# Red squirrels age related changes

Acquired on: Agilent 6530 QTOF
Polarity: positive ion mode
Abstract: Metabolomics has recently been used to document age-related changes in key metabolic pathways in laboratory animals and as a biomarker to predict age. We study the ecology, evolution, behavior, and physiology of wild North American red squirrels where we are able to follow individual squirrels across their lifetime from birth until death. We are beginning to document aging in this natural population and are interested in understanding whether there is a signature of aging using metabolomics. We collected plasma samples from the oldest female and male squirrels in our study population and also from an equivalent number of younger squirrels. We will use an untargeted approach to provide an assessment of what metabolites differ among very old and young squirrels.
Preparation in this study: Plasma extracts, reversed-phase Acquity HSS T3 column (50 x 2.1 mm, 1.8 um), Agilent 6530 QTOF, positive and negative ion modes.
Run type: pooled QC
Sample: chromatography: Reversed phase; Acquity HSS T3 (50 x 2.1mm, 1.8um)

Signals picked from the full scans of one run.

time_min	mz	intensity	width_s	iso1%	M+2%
7.68	201.113	2.3e3	4	-	-
7.74	377.146	4.7e3	4	26	-
7.76	167.104	1.1e4	5	10	-
7.76	127.112	6.8e3	4	-	-
7.78	145.122	2.7e3	5	-	-
7.81	147.058	9.5e3	5	14	-
7.81	146.063	2.5e3	5	-	-
7.81	181.085	2.3e3	6	-	-
7.85	126.977	4.4e3	110	-	-
7.88	230.080	1.3e4	5	13	-
7.88	210.110	4.7e3	5	-	-
7.88	170.117	3.3e3	4	-	-
7.88	190.086	2.6e3	5	-	-
7.88	166.086	3.8e3	5	-	-
7.88	162.091	3.3e3	5	-	-
7.90	239.089	1.3e4	5	-	-
7.90	199.097	5.0e3	5	-	-
7.91	187.096	5.7e3	5	-	-
8.02	319.078	8.2e3	5	21	-
8.02	314.123	2.5e3	5	-	-
8.03	517.765	7.5e3	3	54	-
8.06	388.254	5.4e3	4	21	-
8.06	371.227	4.8e3	4	18	-
8.08	128.106	3.0e3	12	-	-
8.09	142.965	3.5e3	59	-	-
8.09	194.117	2.8e3	88	-	-
8.10	143.033	2.3e3	58	-	-
8.11	269.091	1.1e4	5	15	-
8.11	229.098	2.4e3	5	-	-
8.12	267.157	2.3e3	4	-	-
8.13	184.997	2.2e3	8	-	-
8.15	195.112	2.6e3	6	-	-
8.24	111.117	3.0e3	5	-	-
8.29	158.999	3.6e3	153	-	-
8.34	283.116	2.8e3	3	-	-
8.34	261.132	2.6e3	5	-	-
8.34	184.994	2.3e3	9	-	-
8.36	185.114	3.4e3	6	-	-
8.38	344.207	3.3e3	4	25	-
8.39	225.111	2.3e3	5	-	-
8.41	204.122	2.4e3	6	-	-
8.42	226.106	2.4e3	9	-	-
8.46	157.086	1.4e4	5	-	-
8.46	175.097	4.6e3	5	-	-
8.46	171.101	2.6e3	6	-	-
8.48	240.150	1.0e4	5	22	-
8.49	267.156	3.4e3	4	20	-
8.50	212.033	2.8e3	6	-	-
8.53	184.996	2.6e3	12	-	-
8.54	128.987	2.3e3	38	-	-
8.55	610.798	4.9e3	4	65	-
8.58	430.245	3.7e3	4	27	-
8.59	176.071	1.0e4	5	-	-
8.61	198.054	2.7e3	5	-	-
8.64	447.076	3.2e3	7	-	-
8.65	271.084	6.5e3	4	22	-
8.65	213.566	3.7e3	6	-	-
8.65	221.132	2.9e3	5	-	-
8.65	775.229	2.5e3	6	47	51
8.65	190.089	2.4e3	7	-	-
8.66	299.165	7.1e3	5	23	-
8.66	386.636	6.9e3	5	52	-
8.66	313.140	5.6e3	5	-	-
8.66	203.079	5.4e3	7	28	-
8.66	240.146	5.2e3	7	-	-
8.66	385.106	5.2e3	5	21	-
8.66	747.210	3.9e3	5	-	-
8.66	473.114	3.1e3	7	-	-
8.66	885.333	2.4e3	3	105	-
8.66	255.128	2.3e3	2	-	-
8.67	539.194	1.4e4	5	67	-
8.67	265.123	1.4e4	5	20	-
8.67	347.149	4.6e3	6	-	-
8.67	297.148	4.2e3	5	21	-
8.67	737.254	3.5e3	5	54	-
8.67	237.128	3.1e3	3	18	-
8.68	234.079	9.6e3	7	25	-
8.68	431.103	5.3e3	8	30	-
8.68	301.145	4.7e3	5	26	-
8.68	741.243	3.5e3	5	66	-
8.68	483.121	3.0e3	7	-	-
8.69	212.087	4.9e3	8	-	-
8.69	427.091	8.7e3	7	23	36
8.69	773.230	4.8e3	6	-	-
8.71	213.108	3.2e3	6	-	-
8.73	213.111	3.7e3	6	-	-
8.73	211.096	2.8e3	6	-	-
8.74	247.154	3.4e3	4	-	-
8.74	225.111	3.8e3	5	18	-
8.77	206.082	7.2e3	5	-	-
8.77	228.064	7.2e3	6	-	-
8.77	131.050	6.8e3	5	-	-
8.77	181.084	2.7e3	7	-	-
8.79	223.096	2.8e3	6	-	-
8.81	335.091	3.2e3	5	-	-
8.82	313.109	3.8e3	6	-	-
8.86	432.280	5.0e3	5	24	-
8.87	437.237	1.4e4	4	22	6
8.87	415.254	4.5e3	4	-	-
8.91	184.994	2.8e3	29	-	-
